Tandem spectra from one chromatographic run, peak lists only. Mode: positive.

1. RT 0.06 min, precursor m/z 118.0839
(52.0253,14);(58.0647,18);(59.0731,104);
(62.9847,6);(64.9230,10);(67.0334,21);
(73.9393,17);(90.0442,17);(90.9012,44);
(91.0511,8);(93.0686,36);(94.0379,6);
(104.9648,37);(118.0859,999)

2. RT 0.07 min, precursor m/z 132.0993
(51.0214,54);(55.9329,33);(58.0647,999);
(59.0741,105);(60.0849,51);(77.0374,153);
(79.9419,29);(89.0365,144);(107.0468,25)

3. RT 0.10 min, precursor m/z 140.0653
(52.9988,165);(55.9326,32);(70.0652,34);
(80.9946,21);(81.0529,152);(83.9367,59);
(83.9503,94);(85.9315,60);(96.0775,846);
(96.9276,52);(97.0792,61);(100.8947,27);
(124.9350,66);(140.0687,999)

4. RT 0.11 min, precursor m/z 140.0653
(52.9981,709);(55.9343,439);(58.0655,423);
(59.9272,308);(68.0464,109);(70.9545,73);
(81.0542,999);(83.0490,270);(96.0792,875);
(98.0580,171);(126.0225,82);(140.0677,279)

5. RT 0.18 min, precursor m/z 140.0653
(52.9998,61);(55.9380,17);(82.0655,40);
(96.0129,34);(96.0777,522);(96.9230,24);
(97.0804,41);(112.8836,16);(118.0331,51);
(122.9472,30);(140.0674,999)

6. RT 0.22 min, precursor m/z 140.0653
(53.0013,331);(55.9564,127);(58.0627,428);
(59.0741,200);(60.9885,193);(62.9800,402);
(72.9379,189);(94.0665,146);(95.0584,141);
(96.0783,999);(97.0800,72);(122.9558,179);
(140.0650,182)

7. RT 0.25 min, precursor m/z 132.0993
(56.0475,28);(58.0655,999);(59.0715,100);
(60.0783,58);(63.0241,53);(77.0396,121);
(86.9322,45)

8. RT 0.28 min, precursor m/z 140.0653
(52.9977,73);(71.0572,36);(71.9514,14);
(81.0543,91);(86.9507,17);(96.0781,435);
(96.9298,42);(97.0796,16);(122.9407,51);
(140.0673,999)

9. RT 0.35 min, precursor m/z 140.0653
(52.9998,273);(59.0729,177);(64.9757,200);
(78.0365,74);(81.0536,662);(83.9397,80);
(86.9715,169);(96.0774,999);(97.0775,240);
(128.0450,168)

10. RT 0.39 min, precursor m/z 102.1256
(50.0190,170);(51.0229,999);(58.0681,723);
(60.9821,438);(74.9317,737)

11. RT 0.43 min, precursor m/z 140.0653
(53.0007,13);(56.9688,63);(71.0683,24);
(72.0834,28);(74.0962,32);(81.0541,35);
(95.9248,44);(96.0780,545);(97.0827,42);
(97.9264,35);(112.0915,28);(125.0275,34);
(126.0213,22);(140.0679,999)

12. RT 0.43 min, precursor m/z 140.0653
(57.9318,504);(59.0725,39);(70.0662,233);
(72.9405,310);(96.0787,999);(97.0754,287);
(111.8897,175);(112.1094,310);(115.0574,371);
(122.8865,93);(122.9462,108);(134.0574,187);
(140.0649,260)

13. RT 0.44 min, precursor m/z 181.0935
(51.9379,199);(55.9328,179);(87.0999,208);
(137.8771,306);(142.8716,186);(163.8347,163);
(181.0967,999)

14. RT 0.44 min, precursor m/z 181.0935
(57.0532,999);(70.0634,470);(71.0661,781);
(94.0470,83);(110.0617,273);(112.0366,52);
(125.0250,298);(134.8970,475);(138.9086,289);
(139.8845,578)

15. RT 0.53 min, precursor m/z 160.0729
(60.0801,216);(77.0368,71);(85.0243,82);
(94.0406,174);(103.0537,112);(115.0616,61);
(117.0566,178);(130.0664,597);(132.0818,527);
(133.0887,84);(135.0650,65);(143.0710,184);
(144.0738,136);(160.0768,999)

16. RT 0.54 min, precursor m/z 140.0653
(53.0006,46);(72.9360,18);(80.9927,83);
(81.0548,49);(95.0272,25);(96.0785,543);
(96.9249,34);(97.0787,30);(97.9690,34);
(111.8909,53);(114.9503,23);(115.0549,112);
(140.0689,999)

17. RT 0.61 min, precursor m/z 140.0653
(53.0000,101);(55.9334,29);(74.0980,26);
(80.9940,84);(83.9282,23);(96.0787,553);
(97.0798,50);(97.9672,123);(107.0713,20);
(112.9634,35);(112.9895,53);(114.9437,39);
(126.0103,30);(140.0680,999)

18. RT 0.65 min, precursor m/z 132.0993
(51.0215,43);(53.9416,31);(58.0648,999);
(59.0658,136);(59.0732,150);(73.0264,23);
(74.9318,22);(77.0402,103);(88.9099,31);
(89.0392,23)

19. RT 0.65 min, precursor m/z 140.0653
(52.9991,103);(55.9311,20);(74.0941,25);
(80.9950,73);(81.0529,45);(96.0783,821);
(96.9301,37);(97.0282,37);(97.9202,39);
(97.9650,36);(112.0850,70);(113.9788,48);
(140.0682,999)

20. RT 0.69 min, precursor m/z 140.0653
(52.9988,853);(55.9352,157);(60.0709,98);
(60.9565,92);(69.0321,116);(71.9545,161);
(81.0545,275);(96.0772,999);(96.9237,112);
(98.9289,151);(111.0522,81);(114.0468,82);
(116.0504,111);(140.0642,369)

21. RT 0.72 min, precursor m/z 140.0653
(55.9376,100);(74.0972,116);(81.0546,376);
(82.0027,41);(96.0773,999);(96.9263,35);
(113.9367,114);(115.0552,295);(140.0659,179)

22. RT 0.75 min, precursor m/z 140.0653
(52.9995,140);(56.9401,110);(71.0619,97);
(81.0535,102);(84.9337,149);(86.9509,140);
(96.0780,999);(96.9290,309);(97.0822,140);
(110.9566,152);(123.0522,158);(124.0711,84);
(126.0206,103);(140.0669,433)

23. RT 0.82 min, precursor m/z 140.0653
(52.9999,189);(55.0521,63);(56.9423,96);
(56.9640,337);(59.0719,120);(72.9349,369);
(82.9795,222);(84.0821,176);(96.0777,999);
(100.0386,158);(118.0420,214);(140.0655,341)

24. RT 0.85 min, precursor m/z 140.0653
(53.0013,124);(70.9581,31);(72.0810,21);
(80.9958,111);(81.0546,100);(81.9993,54);
(83.9408,64);(96.0783,586);(97.0819,83);
(98.0569,17);(100.0323,90);(114.9434,34);
(124.0732,69);(140.0681,999)

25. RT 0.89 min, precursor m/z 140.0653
(52.9995,62);(80.9917,12);(85.0273,40);
(96.0441,27);(96.0780,483);(96.9226,30);
(97.0259,43);(97.0816,66);(100.9368,59);
(121.9875,11);(123.0055,16);(140.0676,999)

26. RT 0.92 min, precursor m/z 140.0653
(52.9989,571);(56.0547,128);(58.0638,105);
(81.0608,101);(81.0744,42);(85.9447,171);
(96.0790,999);(100.0328,273);(113.0334,83);
(122.9404,71)

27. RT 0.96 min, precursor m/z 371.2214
(73.0631,50);(89.0611,500);(90.0613,104);
(91.0628,103);(133.0842,888);(134.0872,45);
(175.0936,97);(177.1116,424);(178.1097,80);
(221.1365,95);(265.1588,45);(298.8898,69);
(355.1311,43);(371.2242,999)

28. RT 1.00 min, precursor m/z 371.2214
(89.0596,999);(90.0673,185);(118.0857,45);
(120.0402,86);(131.0679,113);(133.0846,370);
(135.0887,132);(177.1094,134);(234.9447,50);
(254.1585,42);(310.1690,27)

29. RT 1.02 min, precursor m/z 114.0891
(55.9376,89);(58.0638,999);(59.9322,32);
(62.0166,281);(67.0517,171)

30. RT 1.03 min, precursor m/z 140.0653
(52.9978,390);(55.9794,148);(65.0368,118);
(67.0494,241);(70.0689,84);(71.0594,48);
(81.0536,254);(82.0662,163);(83.9242,154);
(96.0775,999);(97.0778,316);(109.0735,150);
(124.1161,612);(140.0685,141)

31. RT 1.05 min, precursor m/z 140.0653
(52.9994,148);(80.9981,112);(81.0551,135);
(83.9409,24);(85.0739,23);(87.9717,26);
(96.0786,688);(97.0800,25);(100.0318,27);
(112.0867,81);(112.1105,32);(115.0504,58);
(122.9398,33);(140.0671,999)

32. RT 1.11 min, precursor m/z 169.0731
(55.9326,144);(58.0676,84);(63.0237,161);
(71.0697,77);(90.0439,62);(115.0539,999);
(116.0641,133);(129.0694,101);(140.0453,194);
(141.0564,159);(142.0606,63);(143.0718,61);
(157.0847,105);(169.0729,293)

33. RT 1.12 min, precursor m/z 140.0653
(52.9393,17);(53.0007,20);(80.9946,24);
(96.0775,407);(110.0804,40);(115.0578,9);
(123.0801,22);(140.0662,999)

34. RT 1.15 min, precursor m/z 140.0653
(53.0383,11);(55.0548,13);(74.0934,22);
(80.9929,23);(82.0621,19);(86.0997,14);
(96.0776,533);(97.0630,34);(98.0921,22);
(99.0470,34);(110.0578,20);(115.0525,51);
(140.0670,999)

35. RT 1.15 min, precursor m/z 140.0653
(52.9982,209);(56.9630,175);(59.0708,314);
(69.0337,64);(70.0689,119);(81.0535,545);
(84.9264,152);(85.0110,191);(95.0834,76);
(96.0770,999);(112.9172,59);(114.0433,200);
(115.0536,411);(116.0474,373)

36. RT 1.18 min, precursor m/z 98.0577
(53.0380,85);(55.0518,77);(56.9409,101);
(57.0476,35);(57.0685,33);(57.9424,76);
(68.0181,34);(69.0350,132);(70.0652,787);
(71.0708,76);(71.9281,76);(72.9370,247);
(81.0341,50);(98.0600,999)

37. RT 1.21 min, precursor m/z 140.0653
(55.0155,35);(55.0233,14);(66.9738,16);
(69.0343,31);(74.0997,15);(80.9977,34);
(81.0546,16);(86.0981,10);(96.0770,272);
(97.0743,41);(112.0885,36);(115.0542,85);
(140.0683,999)

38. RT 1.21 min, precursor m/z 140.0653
(53.0363,704);(64.0306,285);(65.0370,999);
(72.9352,466);(81.0448,192);(89.0344,363);
(100.0732,410);(113.0367,836);(115.0525,463)

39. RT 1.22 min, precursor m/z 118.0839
(58.0650,116);(59.0715,110);(65.0381,999);
(66.0399,49);(78.0418,20);(91.0519,27);
(92.0491,589);(93.0505,29);(94.0396,48);
(118.0835,64)

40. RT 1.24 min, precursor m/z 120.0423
(55.0563,29);(65.0404,154);(67.0535,37);
(76.0244,64);(91.0531,24);(92.0499,574);
(92.8993,31);(93.0525,39);(94.0425,18);
(120.0456,999)

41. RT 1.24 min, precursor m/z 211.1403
(70.0648,395);(97.0608,161);(101.1133,139);
(137.0560,175);(153.0308,97);(167.1539,20);
(183.1492,111);(211.1437,999)

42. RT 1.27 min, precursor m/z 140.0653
(52.9382,105);(52.9989,130);(55.9350,179);
(70.0680,157);(72.9885,68);(74.1000,66);
(81.0521,90);(84.0794,214);(86.0575,83);
(94.0262,129);(96.0794,999);(99.0418,114);
(115.0553,199);(124.0784,199)

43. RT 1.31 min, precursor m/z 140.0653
(51.9413,79);(66.0308,79);(67.0519,104);
(70.0660,154);(81.0544,86);(82.0672,73);
(94.0288,481);(96.0773,999);(97.0814,73);
(97.9309,233);(101.0415,47);(115.0568,310);
(140.0631,390)

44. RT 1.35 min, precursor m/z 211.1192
(68.9934,24);(83.0491,17);(140.0688,43);
(154.0637,51);(158.0882,39);(169.0718,48);
(182.0890,139);(186.0881,49);(193.0667,87);
(195.0616,50);(211.1223,999)

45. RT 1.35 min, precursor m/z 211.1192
(67.0538,44);(70.0669,43);(95.0456,52);
(97.1059,61);(132.9712,45);(137.0453,53);
(138.0462,99);(158.0621,51);(169.0716,56);
(181.0794,47);(182.0861,272);(183.0889,30);
(186.0870,73);(211.1217,999)

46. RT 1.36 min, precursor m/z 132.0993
(51.0221,207);(58.0649,999);(59.0694,185);
(60.0747,33);(64.9278,70);(77.0398,277);
(78.0417,71);(79.0535,37);(80.0487,25);
(81.0446,31);(106.0675,22)

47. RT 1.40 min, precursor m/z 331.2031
(96.9195,102);(105.0712,54);(107.0713,655);
(115.9577,307);(134.9896,244);(136.1156,999);
(182.0808,955);(198.8367,263);(200.0667,287);
(240.1026,433);(331.2024,902)

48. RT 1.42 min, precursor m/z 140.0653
(52.9989,143);(80.9968,61);(81.0539,50);
(96.0765,551);(97.0796,55);(115.0355,33);
(123.1126,17);(140.0690,999)

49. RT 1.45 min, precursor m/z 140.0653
(52.9984,672);(56.9613,381);(59.0702,227);
(81.0548,420);(83.0804,365);(85.9288,158);
(96.0778,999);(97.0823,601);(98.0824,257);
(103.0534,210);(104.0516,154);(111.0794,304);
(126.0495,292);(128.0607,429)

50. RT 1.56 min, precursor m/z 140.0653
(52.9981,83);(54.0013,277);(58.0626,198);
(59.0752,93);(67.0524,102);(74.0965,162);
(80.9914,59);(81.0717,217);(90.0417,220);
(96.0787,999);(116.0539,80);(128.0610,187)

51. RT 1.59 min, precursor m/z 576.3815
(140.0704,999);(252.1007,331);(440.1800,165);
(491.9048,309);(559.2236,182);(572.7578,481);
(573.8258,181)

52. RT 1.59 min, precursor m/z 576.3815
(116.9596,584);(140.0650,388);(265.1619,175);
(354.2596,999);(372.1831,149);(373.1908,363);
(377.2448,197);(507.9622,296);(521.1240,415);
(525.3072,933);(527.2431,61);(531.0476,518)

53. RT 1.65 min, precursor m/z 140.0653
(53.0000,64);(58.0717,29);(73.0317,30);
(81.0552,165);(85.9709,22);(95.0836,29);
(96.0786,659);(97.0863,23);(99.0769,23);
(112.1115,17);(113.9606,40);(122.1017,17);
(140.0670,999)

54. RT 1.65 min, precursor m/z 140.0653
(52.9996,352);(58.0651,316);(81.0538,498);
(96.0779,999);(96.9261,125);(98.0597,34);
(115.0539,114);(127.0571,292);(128.0609,649)

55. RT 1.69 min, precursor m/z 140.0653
(52.9997,235);(57.0324,90);(67.0522,68);
(82.0765,33);(85.9318,25);(94.0701,40);
(95.0847,25);(96.0773,451);(96.9537,24);
(97.0799,31);(103.0437,63);(125.0930,29);
(128.0578,37);(140.0669,999)

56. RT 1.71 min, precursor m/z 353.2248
(179.0888,24);(214.0970,24);(284.0880,25);
(291.0689,22);(317.0984,39);(335.2146,29);
(353.2263,999)

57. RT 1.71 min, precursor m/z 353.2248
(84.0808,145);(116.0390,111);(136.1068,41);
(150.0989,196);(169.0987,62);(199.0355,72);
(266.1112,42);(294.9338,12);(296.1995,39);
(353.2233,999)

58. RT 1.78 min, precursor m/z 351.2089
(101.0580,6);(115.9573,18);(190.8484,10);
(211.1476,34);(214.1087,8);(288.9199,5);
(333.2008,52);(334.2091,9);(351.2135,999)

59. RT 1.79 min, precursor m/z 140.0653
(52.9987,69);(55.0540,28);(69.0713,22);
(71.0837,20);(81.0537,60);(84.0510,12);
(85.0647,49);(86.9734,114);(94.0714,15);
(96.0793,599);(97.0794,92);(140.0681,999)

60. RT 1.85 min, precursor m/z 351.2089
(93.0712,29);(193.0809,9);(223.1295,13);
(225.0937,23);(277.2217,14);(295.2470,10);
(307.1224,16);(307.1939,30);(316.1766,12);
(335.2127,25);(351.2131,999)

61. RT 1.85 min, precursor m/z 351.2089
(83.0840,39);(121.0992,31);(137.0553,21);
(148.0695,59);(194.0767,37);(207.1314,36);
(248.0732,75);(269.0784,37);(289.2083,42);
(316.1761,57);(333.2027,49);(335.1645,63);
(335.2342,40);(351.2137,999)

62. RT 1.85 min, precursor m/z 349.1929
(129.9145,6);(223.0932,21);(225.1095,58);
(226.1092,34);(227.0937,12);(247.0753,7);
(305.0623,19);(349.1969,999)

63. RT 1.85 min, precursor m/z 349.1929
(96.0198,86);(113.0924,106);(130.0485,61);
(185.1133,100);(195.0933,138);(205.1058,79);
(224.1063,54);(225.1074,999);(226.1078,129);
(249.0959,49);(261.1408,96);(295.1791,62);
(321.1763,49);(335.2262,97)

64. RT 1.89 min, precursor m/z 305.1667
(82.0272,371);(121.0611,999);(161.0528,458);
(212.0564,74);(216.0631,208);(233.1188,217);
(249.9764,547);(261.1392,534);(289.1695,622);
(290.1783,202);(295.3611,127)

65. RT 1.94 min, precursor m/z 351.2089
(195.0956,10);(225.1074,73);(237.1077,9);
(243.2047,7);(335.2382,6);(336.2139,9);
(337.2112,7);(351.2128,999)

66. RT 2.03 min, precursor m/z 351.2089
(116.9891,30);(217.0797,25);(291.1973,29);
(333.1822,7);(336.2884,8);(351.2105,999)

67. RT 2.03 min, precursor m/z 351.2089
(109.0608,128);(195.0941,51);(266.9941,75);
(314.2707,59);(333.1947,22);(351.2109,999)

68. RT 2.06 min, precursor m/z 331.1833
(128.0685,481);(151.0405,183);(261.0960,999);
(262.2102,90);(315.0042,90);(331.1828,580)

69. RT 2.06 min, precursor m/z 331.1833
(74.0138,150);(92.9862,133);(118.9840,107);
(122.0088,99);(145.0533,86);(169.9326,190);
(193.0362,82);(195.0421,249);(233.1037,132);
(242.0827,78);(261.0907,999);(262.0892,435);
(297.1114,190);(315.1404,104)

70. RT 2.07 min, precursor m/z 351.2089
(96.9841,113);(109.0496,117);(115.0316,209);
(126.0766,239);(150.9523,151);(195.0427,158);
(223.0030,113);(237.0531,213);(246.0214,98);
(249.0576,131);(283.0778,999);(305.1103,436);
(320.0848,176);(335.2563,115)

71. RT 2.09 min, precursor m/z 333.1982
(84.0769,60);(122.0786,45);(125.0188,55);
(212.0521,74);(249.1060,54);(261.1343,95);
(262.1447,40);(299.1959,51);(316.1764,41);
(317.1234,73);(317.2014,44);(318.2439,67);
(319.2090,63);(333.2013,999)

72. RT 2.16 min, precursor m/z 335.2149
(71.9821,59);(179.1026,28);(195.1053,44);
(226.0912,29);(253.0186,18);(263.1727,32);
(264.1577,16);(282.1427,20);(297.1067,16);
(317.1919,59);(321.1327,15);(333.3775,8);
(335.2190,999)

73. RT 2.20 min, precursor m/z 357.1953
(73.0439,54);(183.1135,20);(197.0548,18);
(205.1256,18);(217.0766,20);(225.0963,15);
(225.1443,25);(234.1540,16);(265.1393,46);
(267.9958,22);(268.9839,23);(296.2483,59);
(341.0115,41);(357.1988,999)

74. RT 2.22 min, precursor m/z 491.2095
(174.1539,49);(291.2456,59);(346.2036,16);
(391.1536,56);(435.1459,271);(436.1555,105);
(447.2332,56);(466.2511,68);(474.2438,28);
(491.2146,999)

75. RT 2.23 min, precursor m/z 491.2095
(101.0932,144);(109.0219,132);(151.0852,157);
(174.1520,189);(179.9364,65);(219.0770,142);
(267.1485,225);(391.1838,225);(392.1732,174);
(392.2455,128);(435.1538,668);(436.1587,276);
(437.1471,100);(491.2126,999)

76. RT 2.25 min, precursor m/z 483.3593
(71.0128,90);(357.1414,28);(375.1774,70);
(384.2389,10);(412.1668,111);(418.1685,62);
(467.3677,27);(480.0210,32);(483.3634,999)

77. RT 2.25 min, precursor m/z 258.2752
(71.0821,24);(85.0971,28);(86.1009,32);
(89.0551,41);(231.1119,33);(240.2629,25);
(258.2773,999)

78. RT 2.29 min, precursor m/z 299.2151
(80.9069,155);(125.0499,248);(128.0173,246);
(246.1862,473);(270.9796,389);(282.2236,999);
(283.2261,243)

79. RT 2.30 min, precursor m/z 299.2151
(57.0281,263);(62.0159,142);(67.0093,299);
(74.0155,162);(86.0122,247);(128.0885,132);
(170.9916,134);(172.1123,184);(186.1338,138);
(228.1763,191);(246.1927,392);(254.2260,283);
(282.2241,999);(283.2314,156)

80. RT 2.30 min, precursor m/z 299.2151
(57.0288,999);(58.0349,165);(67.0089,184);
(70.0190,134);(74.0144,363);(84.0401,118);
(86.0139,332);(88.0266,92);(100.0279,137);
(106.0340,47);(121.0126,136);(141.0136,416);
(186.1325,243);(254.2258,93)

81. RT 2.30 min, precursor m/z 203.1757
(67.0114,404);(81.0235,538);(91.0068,182);
(93.0192,968);(105.0215,707);(109.0499,285);
(121.0499,999);(123.8349,135);(124.0698,256);
(133.0494,625);(147.0627,183);(149.0796,290);
(161.0786,186);(177.0060,136)

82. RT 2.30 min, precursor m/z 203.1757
(55.0140,453);(81.0276,870);(83.0406,452);
(91.0128,976);(92.0166,438);(106.0201,475);
(119.0371,170);(120.0375,172);(121.0529,441);
(131.0326,207);(133.0493,999);(135.0614,292);
(171.0670,384);(175.0924,965)

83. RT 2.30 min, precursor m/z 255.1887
(86.0490,245);(98.0560,705);(131.0406,456);
(150.9796,999);(172.8978,606);(228.0769,496);
(230.0396,625)

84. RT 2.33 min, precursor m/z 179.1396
(67.0537,894);(77.0361,496);(81.0316,239);
(82.0283,423);(91.0566,446);(95.0800,999);
(105.0665,587);(105.9723,678);(109.0992,866);
(118.0745,327);(121.0580,305);(122.0711,207);
(161.0927,417);(166.0754,409)

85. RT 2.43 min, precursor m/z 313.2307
(115.8810,34);(313.2331,999)

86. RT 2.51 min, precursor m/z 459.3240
(459.1677,30);(459.2439,10);(459.3262,999);
(459.4317,44)

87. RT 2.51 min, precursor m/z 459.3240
(90.0334,44);(113.0206,108);(179.0843,97);
(305.1516,104);(444.2373,129);(459.3223,999)

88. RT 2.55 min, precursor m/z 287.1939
(285.9236,59);(287.1414,999)

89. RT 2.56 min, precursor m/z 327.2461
(186.1360,361);(220.1205,683);(246.0927,999);
(282.2806,284);(283.1645,348)

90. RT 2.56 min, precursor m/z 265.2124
(67.0106,148);(81.0224,72);(95.0384,999);
(113.0465,152);(117.0238,99);(123.0285,70);
(123.0729,68);(133.0533,116);(141.0430,156);
(151.0616,284);(153.0751,85);(205.1354,157);
(229.1409,71);(247.1555,73)

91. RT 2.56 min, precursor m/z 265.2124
(54.9756,157);(67.0110,138);(68.9883,111);
(69.0248,493);(71.0015,92);(85.0521,197);
(93.0248,155);(95.0388,999);(96.0407,201);
(109.0533,87);(133.0492,81);(145.0472,126);
(151.0551,125);(191.0869,97)

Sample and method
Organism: Antarctic bacteria
Instrument: Agilent QTOF
Study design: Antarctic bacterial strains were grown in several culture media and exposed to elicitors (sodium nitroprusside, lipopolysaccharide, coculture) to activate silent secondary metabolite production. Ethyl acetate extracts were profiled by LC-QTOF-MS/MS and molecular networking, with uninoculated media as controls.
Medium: SCA
Treatment: sodium nitroprusside (SNP)
Data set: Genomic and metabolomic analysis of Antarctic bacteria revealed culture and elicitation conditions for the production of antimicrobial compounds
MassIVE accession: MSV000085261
